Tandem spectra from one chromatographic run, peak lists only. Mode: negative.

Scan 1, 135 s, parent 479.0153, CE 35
<peaks>
467.245  661
435.347  1000
433.011  677
418.712  606
367.143  676
335.691  677
323.920  622
305.128  673
244.040  668
220.800  600
197.215  626
94.888  613
</peaks>

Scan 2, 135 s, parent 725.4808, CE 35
<peaks>
725.491  1000
602.776  543
561.783  563
510.860  540
348.881  542
310.794  550
248.900  633
225.092  577
127.098  489
</peaks>

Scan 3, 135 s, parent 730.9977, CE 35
<peaks>
684.435  92
627.990  42
604.785  45
552.337  91
506.928  43
462.287  162
400.465  44
220.988  172
158.975  43
158.180  43
145.042  36
134.988  1000
105.873  50
</peaks>

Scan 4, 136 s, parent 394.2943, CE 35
<peaks>
378.146  1000
302.704  832
273.332  887
157.204  758
154.107  787
98.070  824
78.056  830
</peaks>

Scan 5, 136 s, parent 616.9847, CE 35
<peaks>
571.347  218
570.346  709
525.174  105
505.994  108
481.299  281
480.296  1000
462.284  120
452.769  95
375.238  131
353.223  99
312.118  109
271.035  85
228.779  84
132.171  101
113.082  93
105.987  93
100.130  82
85.981  88
</peaks>

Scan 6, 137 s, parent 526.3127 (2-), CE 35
<peaks>
952.585  79
848.181  67
526.309  88
466.291  1000
458.582  70
418.814  57
241.650  53
241.216  652
179.622  53
176.184  50
173.412  146
173.403  396
166.521  45
152.995  44
147.371  49
141.055  49
132.054  41
129.874  43
127.166  38
122.754  40
121.131  48
105.848  42
</peaks>

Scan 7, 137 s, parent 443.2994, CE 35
<peaks>
328.871  507
246.229  570
238.930  588
177.113  627
159.810  479
113.024  751
102.956  1000
69.034  943
</peaks>

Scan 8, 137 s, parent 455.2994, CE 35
<peaks>
409.243  759
391.233  1000
296.526  78
198.420  84
173.412  280
173.402  416
147.332  136
147.323  141
147.314  333
147.304  168
147.294  134
127.340  88
99.008  676
78.585  70
</peaks>

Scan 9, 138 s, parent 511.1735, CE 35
<peaks>
465.168  551
451.320  161
333.071  1000
315.061  171
283.263  907
261.052  107
238.870  130
228.013  121
165.839  97
145.173  108
130.164  94
112.985  162
102.956  141
</peaks>

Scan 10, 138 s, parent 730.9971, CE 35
<peaks>
684.432  153
594.386  101
552.338  191
462.287  214
438.207  86
411.197  80
404.022  79
390.893  96
353.790  82
238.996  84
196.905  82
194.883  73
146.153  77
134.988  1000
105.907  79
</peaks>

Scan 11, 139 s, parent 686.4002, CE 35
<peaks>
686.401  1000
658.407  695
508.325  256
434.905  177
362.427  183
242.043  214
171.006  300
</peaks>

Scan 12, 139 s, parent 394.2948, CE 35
<peaks>
335.891  1000
152.936  822
131.860  745
99.989  925
98.040  803
</peaks>

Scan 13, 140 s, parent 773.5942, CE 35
<peaks>
767.734  582
709.426  612
595.382  1000
463.289  786
327.232  810
301.131  516
173.889  486
158.975  607
103.860  267
100.933  646
91.997  254
</peaks>

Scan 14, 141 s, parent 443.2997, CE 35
<peaks>
375.886  304
373.174  309
113.024  1000
110.975  361
102.956  875
78.886  302
69.034  471
</peaks>

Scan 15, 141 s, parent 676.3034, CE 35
<peaks>
646.860  123
213.094  108
207.962  104
112.985  1000
79.879  101
</peaks>

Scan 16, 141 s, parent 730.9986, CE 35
<peaks>
684.436  1000
594.386  859
590.430  347
552.341  904
462.287  763
330.213  275
134.988  625
125.993  322
105.938  502
</peaks>

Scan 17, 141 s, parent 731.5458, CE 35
<peaks>
685.438  1000
657.221  278
650.677  297
595.388  532
553.340  602
463.290  573
462.287  309
327.232  354
155.106  274
134.988  403
117.927  234
100.933  309
</peaks>

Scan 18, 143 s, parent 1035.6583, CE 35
<peaks>
1030.381  70
892.533  80
886.602  78
763.408  68
540.329  271
488.993  65
480.308  886
355.266  74
255.232  1000
205.970  65
190.930  56
152.085  48
120.873  50
</peaks>

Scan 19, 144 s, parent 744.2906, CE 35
<peaks>
658.693  63
595.558  57
414.231  59
362.895  55
311.201  60
248.959  260
248.899  63
191.146  45
180.972  162
180.912  64
169.061  53
143.965  49
122.162  41
112.985  1000
106.066  35
93.991  23
</peaks>

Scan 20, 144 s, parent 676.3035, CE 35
<peaks>
480.307  48
450.446  20
255.232  43
180.972  138
112.985  1000
</peaks>

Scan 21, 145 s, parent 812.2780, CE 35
<peaks>
800.228  135
378.799  135
351.676  135
316.886  157
248.959  810
248.899  370
215.817  125
201.088  128
180.972  344
173.814  119
165.163  119
146.012  117
142.973  111
130.971  88
117.871  85
112.985  1000
</peaks>

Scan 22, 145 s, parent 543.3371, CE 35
<peaks>
502.358  70
483.317  1000
482.316  125
481.312  185
480.696  75
436.533  79
365.163  86
258.240  187
257.238  205
256.235  604
255.232  248
211.064  86
166.061  70
141.045  79
95.046  61
87.034  60
83.000  69
</peaks>

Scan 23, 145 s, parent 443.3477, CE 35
<peaks>
423.768  860
302.308  1000
302.108  854
110.975  820
82.093  734
81.999  799
</peaks>

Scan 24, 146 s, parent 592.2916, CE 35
<peaks>
592.295  62
546.278  69
532.337  69
468.993  60
325.314  55
307.263  145
251.072  65
111.117  58
96.969  321
96.960  1000
78.958  101
</peaks>

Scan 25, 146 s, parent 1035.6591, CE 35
<peaks>
967.983  54
870.622  58
567.055  67
540.330  184
480.308  1000
312.691  49
310.998  52
256.949  45
255.231  779
231.204  42
229.784  44
184.036  48
168.043  47
156.874  44
147.057  46
105.882  36
103.850  30
</peaks>

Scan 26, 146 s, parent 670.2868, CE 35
<peaks>
583.612  80
500.366  106
432.229  80
356.959  82
349.955  84
326.687  78
255.232  143
247.196  75
187.096  94
174.955  1000
174.072  95
146.960  509
146.105  72
125.097  137
94.084  69
</peaks>

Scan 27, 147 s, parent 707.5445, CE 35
<peaks>
639.232  88
492.294  80
370.275  83
333.757  90
331.946  85
303.234  1000
296.156  93
250.048  84
87.073  84
</peaks>

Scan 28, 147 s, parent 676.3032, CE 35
<peaks>
544.118  42
454.308  35
255.233  35
243.981  32
212.985  33
180.972  131
171.201  35
171.069  29
154.928  35
154.918  61
135.070  37
112.985  1000
110.850  32
105.885  34
100.057  34
</peaks>

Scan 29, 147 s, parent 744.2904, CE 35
<peaks>
661.544  83
600.798  73
595.095  73
585.432  80
486.354  77
469.774  67
389.828  77
248.959  141
223.138  64
184.166  58
154.165  71
112.985  1000
105.898  60
89.127  33
</peaks>

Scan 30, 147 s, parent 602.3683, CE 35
<peaks>
566.127  77
533.273  75
514.340  72
457.550  82
452.281  86
431.528  82
414.269  74
403.299  82
389.113  77
303.231  1000
264.228  64
259.241  76
244.748  68
</peaks>

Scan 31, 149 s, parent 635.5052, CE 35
<peaks>
303.232  1000
259.242  52
112.985  152
</peaks>

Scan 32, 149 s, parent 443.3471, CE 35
<peaks>
388.332  433
317.387  436
203.828  438
152.067  430
112.985  553
110.975  542
102.956  1000
</peaks>

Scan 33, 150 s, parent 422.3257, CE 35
<peaks>
408.657  213
378.094  198
376.106  521
364.736  229
293.336  174
244.009  1000
236.197  181
225.999  289
218.086  192
192.807  191
167.990  188
89.024  450
69.946  177
</peaks>

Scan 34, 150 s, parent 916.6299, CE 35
<peaks>
612.393  606
511.710  275
480.295  1000
375.236  315
344.392  294
292.334  272
185.235  271
137.136  215
</peaks>

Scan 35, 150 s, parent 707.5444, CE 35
<peaks>
420.812  61
366.038  65
303.234  1000
182.863  60
182.137  63
120.939  58
105.896  105
</peaks>

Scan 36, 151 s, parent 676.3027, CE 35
<peaks>
630.234  180
542.500  130
388.307  141
368.785  124
344.906  140
263.120  129
112.985  1000
87.027  114
84.025  114
</peaks>

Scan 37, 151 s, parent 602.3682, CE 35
<peaks>
557.097  78
527.300  76
502.874  90
331.060  85
313.223  94
312.332  83
303.232  1000
241.055  85
236.275  80
182.179  80
176.020  68
171.034  72
153.160  78
78.100  76
</peaks>

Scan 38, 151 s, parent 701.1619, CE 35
<peaks>
655.422  233
424.988  169
337.694  194
223.029  1000
186.937  158
165.040  263
105.899  143
91.022  481
</peaks>

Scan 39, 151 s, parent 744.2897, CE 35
<peaks>
595.322  379
257.909  362
226.092  334
186.800  323
112.985  1000
99.871  181
</peaks>

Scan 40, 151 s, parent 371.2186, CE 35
<peaks>
321.701  433
303.232  1000
241.792  348
101.039  372
96.877  358
72.020  367
</peaks>

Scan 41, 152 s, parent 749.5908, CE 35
<peaks>
673.639  120
630.957  108
434.935  111
410.881  103
303.231  1000
260.302  115
156.954  79
114.916  74
105.884  125
104.095  53
</peaks>

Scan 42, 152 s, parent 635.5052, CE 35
<peaks>
507.327  63
380.407  48
303.231  1000
280.160  48
278.879  46
137.083  48
112.985  236
108.118  50
</peaks>

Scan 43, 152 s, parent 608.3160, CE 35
<peaks>
447.833  137
428.787  174
308.809  128
267.078  126
164.143  151
112.985  1000
</peaks>

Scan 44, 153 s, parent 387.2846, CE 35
<peaks>
341.304  1000
283.874  170
275.976  168
269.178  184
267.269  286
172.211  186
86.050  166
85.009  144
</peaks>

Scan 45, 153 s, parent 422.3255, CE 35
<peaks>
376.106  443
345.072  113
288.704  135
244.009  1000
161.892  125
148.942  120
138.952  116
109.022  113
87.104  106
66.050  109
</peaks>

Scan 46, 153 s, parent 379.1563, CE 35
<peaks>
379.157  519
369.948  38
242.942  130
174.955  1000
156.018  37
146.960  374
116.928  233
102.851  34
100.933  60
99.925  121
</peaks>

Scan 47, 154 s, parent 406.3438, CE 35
<peaks>
332.268  1000
298.304  284
252.915  274
235.763  277
169.205  311
95.086  246
80.965  652
</peaks>

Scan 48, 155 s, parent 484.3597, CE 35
<peaks>
468.195  294
303.825  259
272.275  281
271.767  274
255.232  630
150.889  312
134.879  267
128.911  304
112.985  1000
111.081  707
105.110  257
</peaks>

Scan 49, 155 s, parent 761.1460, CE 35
<peaks>
480.281  385
336.070  389
299.025  1000
225.006  522
181.232  328
180.233  321
140.186  272
136.007  283
104.102  197
99.103  174
98.906  192
94.927  215
</peaks>

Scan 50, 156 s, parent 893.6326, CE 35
<peaks>
893.636  1000
571.475  876
326.188  700
282.021  733
253.231  729
127.841  528
112.045  506
105.871  473
102.020  443
100.125  497
</peaks>

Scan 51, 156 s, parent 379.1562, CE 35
<peaks>
379.156  601
308.668  35
242.942  159
174.955  1000
146.960  282
145.118  30
116.928  319
100.933  73
99.925  169
84.938  60
72.964  30
</peaks>

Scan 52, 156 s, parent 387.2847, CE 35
<peaks>
324.861  1000
292.284  738
260.872  915
163.054  783
105.965  866
64.957  716
</peaks>

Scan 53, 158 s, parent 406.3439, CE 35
<peaks>
332.268  1000
255.967  412
241.188  282
238.940  309
173.947  316
66.882  316
</peaks>

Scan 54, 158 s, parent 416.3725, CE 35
<peaks>
370.295  1000
290.333  176
197.034  158
96.953  171
85.068  166
84.009  750
</peaks>

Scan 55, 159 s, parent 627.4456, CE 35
<peaks>
627.447  1000
449.876  641
239.223  532
221.815  547
151.850  500
118.896  541
105.961  619
79.045  565
76.979  495
</peaks>

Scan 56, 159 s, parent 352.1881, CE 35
<peaks>
326.878  963
306.251  969
239.965  956
158.153  985
86.872  990
62.074  1000
</peaks>

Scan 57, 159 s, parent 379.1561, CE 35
<peaks>
379.157  180
242.942  123
177.120  48
174.955  1000
146.960  352
116.928  71
105.921  42
100.933  52
88.101  48
</peaks>

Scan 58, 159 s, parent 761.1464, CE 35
<peaks>
742.925  954
293.351  973
282.708  1000
213.966  924
184.815  906
146.980  665
139.081  570
122.065  531
108.107  564
105.965  603
104.945  524
96.078  522
</peaks>

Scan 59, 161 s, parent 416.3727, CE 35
<peaks>
370.295  613
301.127  249
183.168  220
173.102  259
142.900  294
138.853  285
116.978  257
111.990  229
99.012  242
84.009  1000
</peaks>

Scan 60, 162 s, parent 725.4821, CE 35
<peaks>
593.381  511
541.517  427
331.802  407
315.893  477
309.208  492
306.716  440
295.702  444
295.228  565
293.211  1000
279.233  454
197.777  497
</peaks>

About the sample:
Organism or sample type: Homo sapiens
Acquired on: Obitrap ID-X Tribrid
Study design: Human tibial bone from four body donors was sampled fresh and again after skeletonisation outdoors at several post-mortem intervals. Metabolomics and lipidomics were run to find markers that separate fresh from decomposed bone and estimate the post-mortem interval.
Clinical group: deceased body donor
Time: 2-10 days (fresh, pre-placement)
Method: HILIC, negative ESI, metabolomics
Decomposition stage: Fresh
Material: tibial bone
Data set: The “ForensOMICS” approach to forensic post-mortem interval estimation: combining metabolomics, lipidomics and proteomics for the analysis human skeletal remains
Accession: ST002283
